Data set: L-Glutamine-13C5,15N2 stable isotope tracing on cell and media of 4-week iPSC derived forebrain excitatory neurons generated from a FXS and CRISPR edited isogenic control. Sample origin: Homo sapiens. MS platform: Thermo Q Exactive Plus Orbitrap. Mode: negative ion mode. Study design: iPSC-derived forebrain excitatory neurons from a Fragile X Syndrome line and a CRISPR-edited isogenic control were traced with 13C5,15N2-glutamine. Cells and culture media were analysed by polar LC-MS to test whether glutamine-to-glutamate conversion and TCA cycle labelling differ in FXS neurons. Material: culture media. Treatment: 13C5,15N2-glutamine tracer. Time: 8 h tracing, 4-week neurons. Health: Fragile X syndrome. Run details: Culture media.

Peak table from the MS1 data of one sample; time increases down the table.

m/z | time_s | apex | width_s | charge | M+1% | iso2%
131.090 | 335 | 6.7e5 | 31 | - | - | -
137.104 | 335 | 6.1e5 | 37 | - | - | -
237.068 | 335 | 3.6e5 | 7 | - | - | -
237.118 | 335 | 3.3e5 | 5 | - | - | -
144.056 | 338 | 1.4e6 | 4 | - | - | -
189.078 | 338 | 1.2e6 | 4 | - | - | -
198.078 | 338 | 1.2e6 | 6 | - | - | -
172.062 | 338 | 1.2e6 | 4 | - | - | -
187.062 | 338 | 1.1e6 | 4 | - | - | -
202.073 | 338 | 1.0e6 | 4 | - | - | -
177.077 | 338 | 1.0e6 | 10 | - | - | -
146.071 | 338 | 1.0e6 | 11 | - | - | -
173.046 | 338 | 9.9e5 | 4 | - | - | -
160.051 | 338 | 9.7e5 | 4 | - | - | -
210.078 | 338 | 9.4e5 | 6 | - | - | -
213.089 | 338 | 9.4e5 | 4 | - | - | -
146.035 | 338 | 9.4e5 | 10 | - | - | -
119.024 | 338 | 8.9e5 | 4 | - | - | -
122.975 | 338 | 8.6e5 | 37 | - | - | -
173.083 | 338 | 8.6e5 | 11 | - | - | -
216.089 | 338 | 8.6e5 | 4 | - | - | -
161.046 | 338 | 8.5e5 | 11 | - | - | -
201.078 | 338 | 8.2e5 | 4 | - | - | -
184.062 | 338 | 7.8e5 | 4 | - | - | -
225.089 | 338 | 7.7e5 | 4 | - | - | -
196.062 | 338 | 7.7e5 | 4 | - | - | -
190.073 | 338 | 7.4e5 | 4 | - | - | -
89.013 | 338 | 6.8e5 | 4 | - | - | -
185.083 | 338 | 6.5e5 | 6 | - | - | -
183.067 | 338 | 6.5e5 | 4 | - | - | -
200.094 | 338 | 6.3e5 | 4 | - | - | -
80.964 | 338 | 6.2e5 | 7 | - | - | -
174.067 | 338 | 6.1e5 | 4 | - | - | -
164.046 | 338 | 6.0e5 | 10 | - | - | -
228.089 | 338 | 5.9e5 | 3 | - | - | -
212.094 | 338 | 5.7e5 | 6 | - | - | -
200.057 | 338 | 5.6e5 | 4 | - | - | -
156.056 | 338 | 5.6e5 | 4 | - | - | -
235.076 | 338 | 5.4e5 | 3 | - | - | -
158.035 | 338 | 5.2e5 | 4 | - | - | -
